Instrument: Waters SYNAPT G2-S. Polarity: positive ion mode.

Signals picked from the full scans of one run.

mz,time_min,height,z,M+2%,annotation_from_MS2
163.007,2.74,4.0e3,-,-,
167.107,2.74,3.2e3,-,-,
451.192,2.74,3.1e3,-,-,
161.060,2.74,2.9e3,-,-,
135.081,2.74,2.5e3,-,-,
429.211,2.74,2.3e3,-,-,
206.079,2.80,1.4e4,-,-,
164.071,2.80,1.2e4,-,-,
151.076,2.80,1.1e4,-,-,
193.086,2.80,9.8e3,-,-,
290.100,2.80,9.8e3,-,-,
109.066,2.80,4.8e3,-,-,
272.186,2.88,2.8e4,-,-,
397.110,2.88,6.1e3,-,-,
163.076,2.88,2.9e3,-,-,
307.115,2.88,2.4e3,-,-,
279.132,2.94,2.5e5,-,-,
344.207,2.94,6.6e4,-,-,
240.123,2.94,2.0e4,-,-,
130.050,2.94,1.8e4,-,-,
129.067,2.94,6.9e3,-,-,
427.194,2.94,5.4e3,-,-,
221.079,2.94,5.2e3,-,-,
111.081,2.94,5.0e3,-,-,
281.136,2.94,3.8e3,-,-,
239.089,3.00,3.9e4,-,-,
163.039,3.00,1.3e4,-,-,
177.055,3.00,1.0e4,-,-,
193.050,3.00,6.6e3,-,-,
399.126,3.00,5.6e3,-,-,
483.147,3.00,5.3e3,-,-,
311.147,3.00,3.6e3,-,-,
261.073,3.00,2.3e3,-,-,
302.142,3.08,5.4e3,-,-,
265.105,3.08,3.9e3,-,-,
207.101,3.08,3.0e3,-,-,
259.143,3.08,2.2e3,-,-,
191.070,3.14,2.9e4,-,-,C11H11O3+
383.131,3.14,7.3e3,-,-,
267.120,3.14,7.2e3,-,-,
209.116,3.14,2.6e3,-,-,
323.157,3.14,2.4e3,-,-,
427.157,3.22,1.2e4,1,-,
463.157,3.22,8.2e3,-,-,
291.131,3.22,6.0e3,-,-,
120.081,3.22,5.9e3,-,-,
260.090,3.22,5.2e3,-,-,
192.102,3.22,4.7e3,-,-,
387.162,3.22,3.6e3,-,-,
269.149,3.22,3.5e3,-,-,
147.044,3.22,3.3e3,-,-,
304.212,3.27,1.4e5,-,-,
272.186,3.27,2.3e4,-,-,
330.228,3.27,2.2e4,1,-,
188.071,3.27,6.6e3,-,-,
130.066,3.27,4.3e3,-,-,
273.167,3.27,4.0e3,1,-,
247.132,3.27,3.3e3,-,-,
146.061,3.27,2.4e3,-,-,
253.105,3.27,2.2e3,-,-,
165.055,3.27,2.2e3,-,-,
284.185,3.35,2.5e4,-,-,
385.146,3.35,6.2e3,1,-,
277.104,3.35,3.9e3,-,-,
235.131,3.41,1.3e4,-,-,
287.146,3.41,5.3e3,-,-,
135.044,3.41,4.4e3,-,-,
369.151,3.41,3.3e3,-,-,
253.140,3.41,2.6e3,-,-,
135.117,3.41,2.2e3,-,-,
346.222,3.47,6.6e4,-,-,
221.079,3.47,1.8e4,-,-,
181.086,3.47,1.5e4,-,-,
345.151,3.47,1.1e4,-,-,
135.081,3.47,7.9e3,-,-,
237.044,3.47,7.0e3,-,-,
153.091,3.47,6.3e3,-,-,
177.127,3.47,6.1e3,-,-,
163.076,3.47,3.3e3,-,-,
235.169,3.55,2.0e4,1,-,
332.243,3.55,2.0e4,-,-,
118.066,3.55,1.1e4,-,-,
275.161,3.55,1.1e4,-,-,
253.180,3.55,1.0e4,-,-,
219.100,3.55,6.8e3,-,-,
130.050,3.55,6.4e3,-,-,
462.233,3.55,4.3e3,-,-,
129.067,3.55,3.7e3,-,-,
147.078,3.55,3.2e3,-,-,
191.107,3.55,2.8e3,-,-,
179.107,3.55,2.7e3,-,-,
205.086,3.61,1.4e4,-,-,
255.120,3.61,3.0e3,-,-,
302.196,3.68,3.1e4,-,-,
267.121,3.68,7.7e3,-,-,
328.212,3.68,3.9e3,-,-,
130.066,3.68,3.0e3,-,-,
383.131,3.74,7.7e3,1,-,
471.216,3.74,3.5e3,-,-,
207.102,3.74,2.6e3,-,-,
483.146,3.82,1.4e4,-,-,
241.069,3.82,1.1e4,-,-,
131.050,3.82,7.1e3,-,-,
233.117,3.82,5.4e3,-,-,
103.055,3.82,4.1e3,-,-,
137.060,3.82,3.3e3,-,-,
269.136,3.82,3.2e3,-,-,
349.200,3.82,2.6e3,-,-,
263.090,3.82,2.5e3,-,-,
343.139,3.82,2.5e3,-,-,
185.115,3.88,1.9e4,-,-,
425.144,3.88,8.8e3,1,-,
251.126,3.88,5.4e3,-,-,
407.133,3.88,3.3e3,-,-,
481.131,3.88,3.0e3,-,-,
249.111,3.88,2.9e3,1,-,
443.154,3.88,2.3e3,-,-,
354.227,3.94,6.5e3,-,-,
413.265,3.94,2.6e3,1,-,
275.161,4.02,1.4e4,-,-,
265.105,4.02,9.4e3,1,-,
235.169,4.02,4.9e3,-,-,
217.159,4.02,3.1e3,-,-,
231.101,4.02,2.4e3,-,-,
369.152,4.07,1.7e4,-,-,
235.094,4.07,2.9e3,-,-,
197.081,4.15,1.6e4,-,-,
130.066,4.29,1.5e5,-,-,
267.120,4.29,4.2e3,-,-,
355.172,4.29,3.6e3,-,-,
293.147,4.35,3.1e5,1,2,
271.165,4.35,1.8e5,-,-,
369.151,4.35,4.5e4,-,-,
130.050,4.35,3.3e4,-,-,
254.139,4.35,2.2e4,-,-,
147.077,4.35,1.7e4,-,-,
129.066,4.35,1.7e4,-,-,
315.129,4.35,1.3e4,-,-,
125.097,4.35,1.3e4,-,-,
309.117,4.35,1.1e4,-,-,
328.212,4.35,9.7e3,1,-,
253.155,4.35,5.2e3,-,-,
311.148,4.35,5.1e3,-,-,
265.122,4.35,4.6e3,-,-,
273.170,4.35,2.4e3,-,-,
429.172,4.40,5.5e4,1,-,C18H30NaO10+
221.076,4.40,1.5e4,-,-,
223.073,4.40,5.1e3,-,-,
163.076,4.40,4.6e3,-,-,
149.133,4.40,4.4e3,-,-,
253.142,4.40,3.2e3,-,-,
445.146,4.40,3.1e3,-,-,
135.081,4.40,3.1e3,-,-,
195.138,4.40,2.5e3,-,-,
107.086,4.40,2.5e3,-,-,
269.136,4.48,1.3e4,-,-,
147.117,4.48,2.7e3,-,-,
303.132,4.54,7.6e3,-,-,
354.227,4.54,3.1e3,-,-,
369.152,4.62,6.4e4,1,-,
285.185,4.62,5.4e4,-,-,
330.228,4.62,9.4e3,-,-,
286.201,4.62,6.1e3,-,-,
293.138,4.62,5.8e3,1,-,
391.134,4.62,4.4e3,-,-,
193.062,4.62,4.2e3,-,-,
229.123,4.62,3.8e3,-,-,
291.120,4.62,3.6e3,-,-,
273.109,4.62,2.2e3,-,-,
135.117,4.62,2.2e3,-,-,
328.212,4.68,5.1e3,-,-,
333.131,4.68,4.4e3,-,-,
163.076,4.76,5.1e3,-,-,
249.073,4.81,1.3e4,-,-,
121.065,4.81,5.9e3,-,-,
167.071,4.81,5.7e3,-,-,
330.227,4.87,5.9e4,1,-,
369.151,4.87,1.2e4,-,-,
289.146,4.87,2.2e3,-,-,
193.121,4.87,2.2e3,-,-,
303.086,4.95,1.4e5,-,-,
267.120,4.95,3.6e4,1,-,
501.099,4.95,3.4e4,-,-,C22H22NaO12+
325.068,4.95,8.7e3,-,-,
209.117,4.95,4.9e3,-,-,
177.055,4.95,4.8e3,-,-,
203.107,4.95,3.1e3,-,-,
151.076,4.95,2.9e3,-,-,
265.143,5.01,2.8e3,-,-,
191.070,5.14,5.2e3,-,-,
286.201,5.22,1.3e6,1,-,
227.128,5.22,4.2e4,1,-,
249.109,5.22,5.8e3,-,-,
223.094,5.34,2.7e3,-,-,
463.156,5.41,6.3e4,-,-,
151.076,5.41,2.4e4,-,-,
330.227,5.41,2.0e4,-,-,
247.133,5.41,9.3e3,-,-,
265.142,5.41,5.1e3,-,-,
123.081,5.41,2.4e3,-,-,
137.988,5.55,3.4e3,-,-,
113.964,5.55,2.8e3,-,-,
195.912,5.55,2.7e3,-,-,
267.120,5.55,2.4e3,-,-,
286.201,5.69,3.7e4,1,-,
303.086,5.69,1.0e4,-,-,
130.051,5.69,3.2e3,-,-,
589.310,5.69,3.0e3,-,-,
328.212,5.74,9.2e3,-,-,
345.188,5.74,5.4e3,1,-,
125.097,5.74,3.0e3,-,-,
297.167,5.74,3.0e3,-,-,
311.147,5.74,2.9e3,-,-,
611.324,5.80,6.0e3,-,-,
363.216,5.80,5.6e3,-,-,
207.102,5.80,4.7e3,-,-,
165.055,5.80,2.4e3,-,-,
387.161,5.80,2.3e3,-,-,
255.090,5.88,2.6e4,-,-,
269.136,5.88,1.2e4,-,-,
135.117,5.88,9.0e3,-,-,
107.086,5.88,7.7e3,-,-,
193.121,5.88,5.5e3,-,-,
233.154,5.88,4.9e3,-,-,
463.157,5.88,4.0e3,-,-,
330.227,5.94,9.4e4,1,-,
287.125,5.94,4.4e4,-,-,
298.201,5.94,6.2e3,1,-,
187.112,5.94,5.3e3,-,-,
201.128,5.94,4.7e3,-,-,
203.107,5.94,2.8e3,-,-,
137.060,5.94,2.8e3,-,-,
219.138,5.94,2.8e3,-,-,
173.133,5.94,2.7e3,-,-,
165.128,5.94,2.2e3,-,-,
372.238,6.02,7.3e3,-,-,
455.226,6.02,3.1e3,-,-,
209.116,6.02,2.6e3,-,-,
308.186,6.08,1.8e5,-,-,
253.143,6.08,4.5e4,-,-,
251.128,6.08,1.6e4,1,-,
275.125,6.08,1.5e4,-,-,
249.112,6.08,1.3e4,-,-,
123.117,6.08,1.0e4,-,-,
247.094,6.08,7.8e3,-,-,
263.090,6.08,7.1e3,-,-,
455.188,6.08,4.3e3,-,-,
151.112,6.08,4.0e3,-,-,
315.227,6.08,3.7e3,-,-,
219.101,6.08,3.4e3,-,-,
189.091,6.08,2.9e3,-,-,
221.080,6.08,2.5e3,-,-,
121.066,6.08,2.5e3,-,-,
161.096,6.08,2.3e3,-,-,
310.201,6.16,5.8e5,1,-,C17H28NO4+
301.220,6.16,2.7e5,-,-,
139.112,6.16,1.3e4,-,-,
322.199,6.16,1.2e4,-,-,
291.120,6.16,1.1e4,-,-,
332.183,6.16,4.9e3,-,-,
273.109,6.16,4.9e3,-,-,
121.102,6.16,3.4e3,-,-,
229.142,6.16,3.3e3,-,-,
285.183,6.16,3.0e3,-,-,
131.086,6.16,2.5e3,-,-,
145.065,6.16,2.4e3,-,-,
187.149,6.16,2.3e3,-,-,
457.204,6.22,2.2e4,-,-,
330.227,6.22,1.5e4,-,-,
297.167,6.22,9.0e3,-,-,
295.205,6.22,7.6e3,-,-,
507.257,6.22,4.6e3,-,-,
223.169,6.22,3.5e3,-,-,
149.097,6.22,2.9e3,-,-,
282.112,6.22,2.8e3,-,-,
205.159,6.22,2.2e3,-,-,
563.245,6.28,7.2e4,-,-,
347.222,6.28,6.2e4,-,-,
329.211,6.28,3.6e4,-,-,
358.258,6.28,2.8e4,1,-,
318.210,6.28,5.6e3,-,-,
411.161,6.28,4.1e3,-,-,
133.102,6.28,4.0e3,-,-,
281.136,6.28,3.5e3,-,-,
217.032,6.28,3.3e3,-,-,
269.190,6.28,3.2e3,-,-,
317.210,6.28,2.9e3,-,-,
109.102,6.28,2.7e3,-,-,
288.217,6.36,5.8e4,-,-,
412.284,6.36,9.6e3,-,-,
430.295,6.36,9.3e3,-,-,
272.130,6.36,6.2e3,-,-,
490.262,6.36,5.2e3,-,-,
235.132,6.36,4.3e3,-,-,
367.136,6.36,4.1e3,-,-,
169.122,6.36,3.1e3,-,-,
255.211,6.36,3.1e3,-,-,
382.258,6.36,3.0e3,-,-,
281.174,6.36,3.0e3,-,-,
354.228,6.36,2.4e3,-,-,
379.245,6.36,2.4e3,-,-,
331.227,6.42,6.4e4,1,-,
355.263,6.42,1.8e4,1,-,
336.216,6.42,1.5e4,-,-,
271.205,6.42,1.2e4,-,-,
349.237,6.42,7.3e3,-,-,
293.136,6.42,6.8e3,-,-,
204.087,6.42,5.5e3,-,-,
305.172,6.42,5.3e3,-,-,
389.230,6.42,4.8e3,-,-,
253.195,6.42,4.7e3,-,-,
265.179,6.42,4.5e3,-,-,
396.272,6.42,4.3e3,-,-,
147.081,6.42,4.2e3,-,-,
199.021,6.42,3.7e3,-,-,
326.137,6.42,3.0e3,-,-,
314.139,6.42,2.7e3,-,-,
351.214,6.42,2.5e3,-,-,
327.142,6.42,2.4e3,-,-,
221.115,6.42,2.2e3,-,-,
145.102,6.42,2.2e3,-,-,
274.144,6.50,2.4e4,-,-,C16H20NO3+
344.243,6.50,2.2e4,-,-,
400.269,6.50,7.8e3,-,-,
251.163,6.50,5.7e3,-,-,
413.177,6.50,5.2e3,1,-,
233.117,6.50,3.5e3,-,-,
235.170,6.50,3.0e3,-,-,
231.137,6.50,2.8e3,-,-,
191.107,6.50,2.6e3,-,-,
215.108,6.50,2.2e3,-,-,
301.160,6.56,4.0e4,-,-,
293.172,6.56,3.8e4,-,-,
135.117,6.56,2.4e4,-,-,
291.156,6.56,7.5e3,-,-,
107.086,6.56,5.2e3,-,-,
360.273,6.56,4.9e3,-,-,
135.081,6.56,4.2e3,-,-,
439.193,6.56,3.5e3,-,-,
303.196,6.56,3.0e3,-,-,
265.141,6.56,2.7e3,-,-,
217.159,6.56,2.4e3,-,-,
391.209,6.56,2.3e3,-,-,
303.087,6.64,5.1e5,-,-,
279.193,6.64,8.1e4,-,-,
203.180,6.64,2.4e3,-,-,
237.185,6.64,2.3e3,-,-,
147.117,6.64,2.2e3,-,-,
314.233,6.70,6.3e5,1,-,
356.243,6.70,9.7e4,1,-,
338.233,6.70,5.0e4,-,-,
138.056,6.70,3.9e4,-,-,
204.087,6.70,3.7e4,-,-,
295.151,6.70,1.8e4,-,-,
299.200,6.70,1.0e4,-,-,
213.146,6.70,7.2e3,1,-,
277.142,6.70,7.1e3,1,-,
295.188,6.70,4.4e3,-,-,
444.271,6.70,3.9e3,-,-,
381.261,6.70,3.4e3,-,-,
219.138,6.70,2.8e3,-,-,
389.121,6.70,2.7e3,-,-,
326.232,6.70,2.7e3,-,-,
259.132,6.70,2.6e3,-,-,
309.167,6.70,2.5e3,-,-,
151.076,6.76,3.5e4,-,-,
247.133,6.76,1.1e4,-,-,
355.263,6.76,8.8e3,-,-,
279.157,6.76,5.5e3,-,-,
123.081,6.76,4.8e3,-,-,
287.126,6.76,4.6e3,-,-,
153.022,6.76,3.4e3,-,-,
203.106,6.76,3.1e3,-,-,
358.259,6.84,4.3e5,1,-,
277.178,6.84,2.0e4,1,-,
281.172,6.84,1.1e4,-,-,
357.278,6.84,8.3e3,1,-,
607.309,6.84,7.7e3,-,-,
321.167,6.84,7.1e3,-,-,
384.274,6.84,5.5e3,-,-,
237.148,6.84,4.5e3,-,-,
197.118,6.84,3.3e3,-,-,
349.199,6.84,3.1e3,-,-,
144.991,6.84,3.0e3,-,-,
301.180,6.84,2.9e3,-,-,
393.223,6.84,2.5e3,-,-,
415.194,6.84,2.4e3,-,-,
395.239,6.84,2.2e3,-,-,
261.110,6.90,8.3e3,1,-,
319.188,6.90,7.3e3,-,-,
179.143,6.90,7.1e3,-,-,
161.133,6.90,6.7e3,-,-,
412.285,6.90,6.3e3,-,-,
309.204,6.90,2.8e3,-,-,
375.214,6.90,2.3e3,-,-,
328.248,6.98,2.8e5,1,-,
441.209,6.98,2.2e4,-,-,
317.136,6.98,1.6e4,-,-,
209.117,6.98,1.5e4,-,-,
340.248,6.98,1.1e4,-,-,
